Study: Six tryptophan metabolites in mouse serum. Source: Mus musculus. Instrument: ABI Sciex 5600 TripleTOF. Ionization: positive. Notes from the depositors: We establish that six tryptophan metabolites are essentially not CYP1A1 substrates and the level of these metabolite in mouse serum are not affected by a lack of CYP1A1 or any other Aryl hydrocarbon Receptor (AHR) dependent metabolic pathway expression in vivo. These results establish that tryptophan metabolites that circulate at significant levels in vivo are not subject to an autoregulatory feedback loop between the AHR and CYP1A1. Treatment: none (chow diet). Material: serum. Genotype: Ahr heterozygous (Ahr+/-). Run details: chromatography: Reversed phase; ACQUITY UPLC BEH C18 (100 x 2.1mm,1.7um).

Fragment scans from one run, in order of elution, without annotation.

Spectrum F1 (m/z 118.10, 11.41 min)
minor (up to 10%): 71.9274	55.9341 | intermediate (10 to 40%): 72.9367	59.0728 | dominant (over 40%): 58.0657

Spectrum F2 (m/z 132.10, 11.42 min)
minor (up to 10%): 103.9651 | intermediate (10 to 40%): 90.9361	90.9032	89.9351	73.9376 | dominant (over 40%): 72.9381	62.9293

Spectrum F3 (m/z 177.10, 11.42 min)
minor (up to 10%): 116.0603 | intermediate (10 to 40%): 159.0818	135.0839	131.0836	121.0295	91.0550	65.0372 | dominant (over 40%): 149.0204

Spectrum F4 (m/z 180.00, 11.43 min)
intermediate (10 to 40%): 180.1012 | dominant (over 40%): 180.0813

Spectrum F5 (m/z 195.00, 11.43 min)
minor (up to 10%): 95.0484 | intermediate (10 to 40%): 179.0863	167.0694	131.0872	123.0762	93.0678 | dominant (over 40%): 180.0794	165.0721	163.0720	77.0397

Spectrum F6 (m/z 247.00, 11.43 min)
intermediate (10 to 40%): 201.1209	187.1485	185.1312	183.1105	181.0942	159.1202	158.1051	143.0842	119.0892 | dominant (over 40%): 229.1426

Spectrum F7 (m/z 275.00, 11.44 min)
intermediate (10 to 40%): 245.1281	233.1261	217.0861	215.0862	137.0905	125.0951	97.0984	55.0537 | dominant (over 40%): 257.1750	171.1015

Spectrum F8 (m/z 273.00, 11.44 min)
intermediate (10 to 40%): 243.1158	184.1214	175.0097	120.0856 | dominant (over 40%): 255.2103	255.1618	171.1080	164.8722	144.0825	143.0860

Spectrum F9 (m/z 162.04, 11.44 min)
minor (up to 10%): 118.0713	116.0793 | intermediate (10 to 40%): 116.0690	70.0660 | dominant (over 40%): 73.0287

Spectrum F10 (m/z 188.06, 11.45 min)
dominant (over 40%): 188.0636	142.0662

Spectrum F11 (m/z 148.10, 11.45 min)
dominant (over 40%): 62.9346

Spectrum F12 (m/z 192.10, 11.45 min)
intermediate (10 to 40%): 165.0781	165.0645 | dominant (over 40%): 190.0771	189.0705

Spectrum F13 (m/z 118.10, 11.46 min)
minor (up to 10%): 71.9302 | intermediate (10 to 40%): 72.9388	59.0732 | dominant (over 40%): 58.0651

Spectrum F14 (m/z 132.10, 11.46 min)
dominant (over 40%): 77.0344	62.9323

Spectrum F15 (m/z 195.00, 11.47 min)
intermediate (10 to 40%): 178.0766	177.1309	153.0711	152.0605	135.1175	115.0558	93.0708 | dominant (over 40%): 180.0920	179.0849	165.0676

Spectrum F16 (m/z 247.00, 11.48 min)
intermediate (10 to 40%): 146.1030	131.0802 | dominant (over 40%): 229.1546	217.1029	203.0818	202.0771	201.1535	172.1140	145.1002	129.0704

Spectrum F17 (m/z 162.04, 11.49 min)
minor (up to 10%): 132.0889 | intermediate (10 to 40%): 116.0697	70.0639 | dominant (over 40%): 73.0289

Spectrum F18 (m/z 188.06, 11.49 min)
dominant (over 40%): 188.0663	187.0505

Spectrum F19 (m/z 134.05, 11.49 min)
dominant (over 40%): 73.0241

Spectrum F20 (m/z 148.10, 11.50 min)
dominant (over 40%): 130.0197

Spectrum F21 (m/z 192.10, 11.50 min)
minor (up to 10%): 188.0605	176.0659	115.0567 | intermediate (10 to 40%): 166.0724	165.0687	163.0521	152.0632 | dominant (over 40%): 190.0744	189.0689

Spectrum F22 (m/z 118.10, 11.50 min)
minor (up to 10%): 72.9382 | intermediate (10 to 40%): 59.0713 | dominant (over 40%): 58.0642

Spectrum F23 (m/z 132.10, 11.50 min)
dominant (over 40%): 72.9313	62.9270

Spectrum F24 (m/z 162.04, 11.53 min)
minor (up to 10%): 106.0716 | intermediate (10 to 40%): 116.0677	70.0651 | dominant (over 40%): 73.0278

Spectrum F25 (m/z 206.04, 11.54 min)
intermediate (10 to 40%): 190.0761 | dominant (over 40%): 203.0799	191.0816	189.0675	180.0931

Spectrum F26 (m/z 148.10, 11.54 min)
dominant (over 40%): 132.0752

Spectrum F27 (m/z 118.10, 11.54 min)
minor (up to 10%): 72.9355	71.9271	55.9327 | intermediate (10 to 40%): 59.0724 | dominant (over 40%): 58.0646

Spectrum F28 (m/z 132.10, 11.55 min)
intermediate (10 to 40%): 65.0386 | dominant (over 40%): 92.0574	89.9346	71.9287	62.9284

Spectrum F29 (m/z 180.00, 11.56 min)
dominant (over 40%): 165.0662

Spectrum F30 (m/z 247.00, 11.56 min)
intermediate (10 to 40%): 179.1085 | dominant (over 40%): 229.1575	211.1525	187.1460	173.1301	159.1168	147.1213	145.0987	128.0612	91.0550

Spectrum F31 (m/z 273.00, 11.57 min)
dominant (over 40%): 263.1804	255.2095	213.0304	157.0977	145.1008	133.0994	129.0684	127.0536	113.9614	72.9393

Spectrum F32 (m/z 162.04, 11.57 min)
minor (up to 10%): 144.0716	133.0644	70.0650 | intermediate (10 to 40%): 116.0732 | dominant (over 40%): 73.0274

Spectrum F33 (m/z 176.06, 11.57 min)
dominant (over 40%): 176.0607	150.0462

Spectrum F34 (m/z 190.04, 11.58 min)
dominant (over 40%): 190.0813

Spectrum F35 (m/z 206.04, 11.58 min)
intermediate (10 to 40%): 77.0375	73.0280 | dominant (over 40%): 160.0934

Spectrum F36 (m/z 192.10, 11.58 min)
dominant (over 40%): 119.0812

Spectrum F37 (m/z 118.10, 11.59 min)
minor (up to 10%): 71.9275	59.9306 | intermediate (10 to 40%): 72.9377	59.0727 | dominant (over 40%): 58.0649

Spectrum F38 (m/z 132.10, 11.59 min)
intermediate (10 to 40%): 90.9048	61.9258 | dominant (over 40%): 103.9549	89.9411	73.9376	71.9273	62.9272

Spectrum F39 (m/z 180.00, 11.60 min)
dominant (over 40%): 120.0768

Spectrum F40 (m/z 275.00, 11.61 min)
intermediate (10 to 40%): 257.1882	257.0954	211.1549	211.1480	128.0638	81.0703	55.0535 | dominant (over 40%): 257.1717	171.1006	125.0952

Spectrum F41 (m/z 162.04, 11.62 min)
intermediate (10 to 40%): 116.0693	92.0576 | dominant (over 40%): 73.0280

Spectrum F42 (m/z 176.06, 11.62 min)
dominant (over 40%): 176.1150	176.0600

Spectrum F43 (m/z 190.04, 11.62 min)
dominant (over 40%): 131.8971

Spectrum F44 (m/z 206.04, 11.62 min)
intermediate (10 to 40%): 91.0510 | dominant (over 40%): 93.0676

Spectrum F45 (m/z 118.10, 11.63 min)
intermediate (10 to 40%): 89.9385	72.9368	71.9289	59.0727	55.9347 | dominant (over 40%): 58.0649

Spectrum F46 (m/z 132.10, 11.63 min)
intermediate (10 to 40%): 90.9103	90.8993	89.9402	73.9409	71.9279	61.9299 | dominant (over 40%): 113.9529	73.9364	72.9342	62.9283

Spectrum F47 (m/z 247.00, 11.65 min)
intermediate (10 to 40%): 212.1529	201.1327	187.1521	171.1023	129.0682	115.0526 | dominant (over 40%): 229.1436	203.1024	201.0926	145.0990

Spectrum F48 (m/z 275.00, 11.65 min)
intermediate (10 to 40%): 176.9410	169.0988	153.0882	95.0878	81.0689 | dominant (over 40%): 257.1753	171.1020	125.0907	97.0982	55.0522

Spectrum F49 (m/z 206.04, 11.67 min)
dominant (over 40%): 206.1922

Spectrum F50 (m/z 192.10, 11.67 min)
dominant (over 40%): 91.0539

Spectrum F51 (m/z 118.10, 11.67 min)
minor (up to 10%): 76.9343	59.9310	55.9337 | intermediate (10 to 40%): 89.9372	71.9290	59.0734 | dominant (over 40%): 72.9374	58.0646

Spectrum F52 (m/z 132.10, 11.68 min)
intermediate (10 to 40%): 90.8984	77.0403	73.9376	62.9881	62.9802 | dominant (over 40%): 103.9560	89.9416	72.9351	71.9291	62.9292

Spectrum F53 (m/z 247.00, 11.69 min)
minor (up to 10%): 131.0864	95.0927 | intermediate (10 to 40%): 247.0038	215.1273	159.1114	145.0967	125.0533 | dominant (over 40%): 229.1423	124.0857

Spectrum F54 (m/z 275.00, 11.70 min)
minor (up to 10%): 159.0393	105.0730	81.0712	55.0558 | intermediate (10 to 40%): 239.1780	125.0924	107.0873	97.0970 | dominant (over 40%): 257.1716	171.1021

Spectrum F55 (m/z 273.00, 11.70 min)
minor (up to 10%): 255.1675	169.0962	145.0967	109.1027	91.0532	83.0860 | intermediate (10 to 40%): 193.1669	175.1536	95.0840 | dominant (over 40%): 228.1957

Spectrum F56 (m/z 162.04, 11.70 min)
minor (up to 10%): 134.0655	70.0635 | intermediate (10 to 40%): 116.0703 | dominant (over 40%): 73.0298

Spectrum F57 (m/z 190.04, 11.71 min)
dominant (over 40%): 128.0633

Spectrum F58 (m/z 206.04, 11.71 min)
dominant (over 40%): 108.0863

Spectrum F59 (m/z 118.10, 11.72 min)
minor (up to 10%): 89.9362 | intermediate (10 to 40%): 71.9296	59.0729	55.9366 | dominant (over 40%): 72.9370	58.0654

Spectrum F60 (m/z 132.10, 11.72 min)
intermediate (10 to 40%): 113.9607	103.9515	89.9400	86.0958	55.9341 | dominant (over 40%): 90.9388	73.9375	72.9374	71.9269	62.9283

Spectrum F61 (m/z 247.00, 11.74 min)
minor (up to 10%): 230.1466	119.0831	55.0165 | intermediate (10 to 40%): 173.1363	171.0973	125.0972	55.0536 | dominant (over 40%): 229.1458

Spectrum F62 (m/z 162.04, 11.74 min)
minor (up to 10%): 116.0745 | intermediate (10 to 40%): 116.0673	70.0635 | dominant (over 40%): 73.0283

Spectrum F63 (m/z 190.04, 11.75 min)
dominant (over 40%): 148.9082

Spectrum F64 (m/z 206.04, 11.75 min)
intermediate (10 to 40%): 164.8969 | dominant (over 40%): 139.0107	73.0268

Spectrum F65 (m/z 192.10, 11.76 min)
dominant (over 40%): 122.0967

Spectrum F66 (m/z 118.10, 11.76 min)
minor (up to 10%): 76.9325	55.9349 | intermediate (10 to 40%): 89.9377	72.9370	71.9284	59.9295	59.0744 | dominant (over 40%): 58.0642

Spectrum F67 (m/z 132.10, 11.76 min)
minor (up to 10%): 55.9352 | intermediate (10 to 40%): 90.9395	89.9393	73.9404	73.9344	72.9321	62.9267	56.9337 | dominant (over 40%): 103.9561	71.9283

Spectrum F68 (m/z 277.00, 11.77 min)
intermediate (10 to 40%): 236.0125	236.0053	131.0529	126.0191	107.0844 | dominant (over 40%): 258.8389	241.0314	231.1634	179.9411	135.1214

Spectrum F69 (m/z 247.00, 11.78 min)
minor (up to 10%): 211.1313	173.1285	121.1029	119.0804 | intermediate (10 to 40%): 230.1466	171.1229	171.1001	143.0663	117.0745 | dominant (over 40%): 229.1442

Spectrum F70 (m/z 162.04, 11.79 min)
intermediate (10 to 40%): 116.0751	116.0657	98.9597	70.0646 | dominant (over 40%): 73.0289

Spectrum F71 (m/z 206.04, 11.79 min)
dominant (over 40%): 158.1010	108.0857

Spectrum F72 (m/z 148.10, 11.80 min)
intermediate (10 to 40%): 148.0430 | dominant (over 40%): 148.0866

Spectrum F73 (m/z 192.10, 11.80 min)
dominant (over 40%): 131.0793

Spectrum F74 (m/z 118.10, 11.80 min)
minor (up to 10%): 76.9305	71.9303	55.9331 | intermediate (10 to 40%): 89.9392	72.9362	59.0726 | dominant (over 40%): 58.0651

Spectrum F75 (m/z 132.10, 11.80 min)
intermediate (10 to 40%): 90.9394	72.9263	62.9259	55.9334 | dominant (over 40%): 89.9411	73.9370	72.9332

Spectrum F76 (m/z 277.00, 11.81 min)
intermediate (10 to 40%): 93.0666	67.0510 | dominant (over 40%): 249.8320	181.9380	179.9434	179.9345	145.0986	135.1154	126.0206	105.0635

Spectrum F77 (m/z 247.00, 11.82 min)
intermediate (10 to 40%): 201.1424	187.1537	162.0361	159.1143	145.1079	125.0556	55.0525 | dominant (over 40%): 230.1492	229.1521	229.1375

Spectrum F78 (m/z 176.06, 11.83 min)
dominant (over 40%): 176.0623	146.0819

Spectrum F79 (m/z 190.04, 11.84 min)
dominant (over 40%): 131.8916

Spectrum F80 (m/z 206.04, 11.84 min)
dominant (over 40%): 143.0888	95.0837

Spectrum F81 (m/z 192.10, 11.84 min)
dominant (over 40%): 133.9012

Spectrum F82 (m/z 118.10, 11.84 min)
minor (up to 10%): 89.9355 | intermediate (10 to 40%): 71.9283	59.0727	55.9334 | dominant (over 40%): 72.9359	58.0646

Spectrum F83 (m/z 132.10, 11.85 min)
intermediate (10 to 40%): 114.9702	113.9576	103.9629	103.9543	90.9373	71.9313	62.9779 | dominant (over 40%): 89.9389	72.9330	62.9279

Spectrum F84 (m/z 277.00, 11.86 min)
intermediate (10 to 40%): 231.1025	199.1501	197.9409	179.9363	177.9246	169.0999	91.0542	69.0707 | dominant (over 40%): 259.1270	144.0816

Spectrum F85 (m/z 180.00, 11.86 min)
dominant (over 40%): 138.0872

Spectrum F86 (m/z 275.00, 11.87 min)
minor (up to 10%): 239.1661	160.1145	133.1013 | intermediate (10 to 40%): 221.1523	215.1733	159.1256	125.0953	83.0873 | dominant (over 40%): 257.1768	171.1035

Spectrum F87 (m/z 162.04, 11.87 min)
intermediate (10 to 40%): 116.0786	70.0618 | dominant (over 40%): 116.0686	73.0274

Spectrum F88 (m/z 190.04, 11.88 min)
dominant (over 40%): 148.9001

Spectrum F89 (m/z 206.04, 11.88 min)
dominant (over 40%): 139.0034

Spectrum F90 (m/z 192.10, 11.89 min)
dominant (over 40%): 133.9060

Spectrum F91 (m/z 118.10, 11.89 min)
minor (up to 10%): 59.9308 | intermediate (10 to 40%): 89.9384	72.9352	71.9282	59.0724	55.9320 | dominant (over 40%): 58.0642

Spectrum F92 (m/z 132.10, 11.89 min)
intermediate (10 to 40%): 71.9293	62.9800	58.0657 | dominant (over 40%): 90.9012	89.9368	73.9390	72.9338	62.9287

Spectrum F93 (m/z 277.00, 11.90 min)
intermediate (10 to 40%): 259.1027	231.1015	199.0424	196.9447	175.1479	128.0631	109.1025	108.0105 | dominant (over 40%): 259.1243	126.0179

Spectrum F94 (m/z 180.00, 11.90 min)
dominant (over 40%): 162.0968

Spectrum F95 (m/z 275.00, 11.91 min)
intermediate (10 to 40%): 233.1089	231.1300	215.1832	179.0863	135.1204	91.0490 | dominant (over 40%): 257.1807	257.1014	171.1017	125.0926

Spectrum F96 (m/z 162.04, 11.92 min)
minor (up to 10%): 72.0429 | intermediate (10 to 40%): 70.0662 | dominant (over 40%): 116.0709	73.0278

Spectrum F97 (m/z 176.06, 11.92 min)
dominant (over 40%): 120.0870

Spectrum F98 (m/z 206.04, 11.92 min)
dominant (over 40%): 164.8971	160.0903	73.0311

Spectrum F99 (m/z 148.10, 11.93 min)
dominant (over 40%): 130.9567

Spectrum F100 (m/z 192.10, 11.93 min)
dominant (over 40%): 107.0781

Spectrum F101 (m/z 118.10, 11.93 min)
intermediate (10 to 40%): 89.9395	76.9311	71.9289	59.0721	55.9335 | dominant (over 40%): 72.9361	58.0646

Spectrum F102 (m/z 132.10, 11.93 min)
intermediate (10 to 40%): 103.9593	90.9029	89.9418	72.9268	71.9274	62.9806	61.9315 | dominant (over 40%): 73.9355	72.9372	62.9284

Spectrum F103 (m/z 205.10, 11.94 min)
intermediate (10 to 40%): 187.1105	153.0129	139.0043	131.0876	130.9248	129.0755	121.0301	115.0541 | dominant (over 40%): 167.0776	149.0247

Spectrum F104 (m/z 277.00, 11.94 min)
minor (up to 10%): 196.9490	67.0548 | intermediate (10 to 40%): 259.0947	235.1737	161.1296	157.0968	131.0839	126.0217	79.0572 | dominant (over 40%): 259.1254

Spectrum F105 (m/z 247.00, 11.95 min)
intermediate (10 to 40%): 229.1945	229.1219	189.1311	187.1514	129.0771	125.0950	55.0528 | dominant (over 40%): 229.1465	217.1017	171.1001

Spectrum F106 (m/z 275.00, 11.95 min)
intermediate (10 to 40%): 257.1489	207.0677	131.0840	97.0990	60.0219	55.0568 | dominant (over 40%): 257.1768	171.0992	143.0912	125.0979

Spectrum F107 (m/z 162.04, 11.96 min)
dominant (over 40%): 116.0714	73.0278

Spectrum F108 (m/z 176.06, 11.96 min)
intermediate (10 to 40%): 176.1171 | dominant (over 40%): 176.1390

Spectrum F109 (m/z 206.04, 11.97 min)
dominant (over 40%): 160.0923	148.0721

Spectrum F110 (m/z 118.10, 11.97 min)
minor (up to 10%): 89.9383 | intermediate (10 to 40%): 71.9303	59.0723	55.9344 | dominant (over 40%): 72.9373	58.0644

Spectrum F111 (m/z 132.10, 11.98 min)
intermediate (10 to 40%): 103.9594	73.9358	71.9293	55.9341 | dominant (over 40%): 90.9415	90.9038	72.9357	62.9284

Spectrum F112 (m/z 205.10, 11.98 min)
minor (up to 10%): 69.0667 | intermediate (10 to 40%): 143.0838	105.0735	79.0529	55.9331 | dominant (over 40%): 149.0278	117.0715	115.0555

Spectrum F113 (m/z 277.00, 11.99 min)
intermediate (10 to 40%): 179.9517	173.1401	163.9679	157.0430 | dominant (over 40%): 259.1385	259.1243	231.1735	128.0186	126.0228

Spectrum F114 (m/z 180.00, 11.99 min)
dominant (over 40%): 180.1752	180.0748

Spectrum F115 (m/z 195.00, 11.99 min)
dominant (over 40%): 167.0775	165.0677	163.0744	149.1325	149.0579	144.0945	121.0303	95.0483	93.0298	77.0409

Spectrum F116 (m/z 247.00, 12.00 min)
intermediate (10 to 40%): 201.0911	195.0787	187.1454	107.0914	100.9640	55.0529 | dominant (over 40%): 229.1416	199.0934	185.0075	131.0851

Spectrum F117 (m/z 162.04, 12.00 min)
minor (up to 10%): 97.9597	70.0695 | intermediate (10 to 40%): 70.0632 | dominant (over 40%): 116.0718	73.0273

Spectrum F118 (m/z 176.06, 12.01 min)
dominant (over 40%): 176.0621
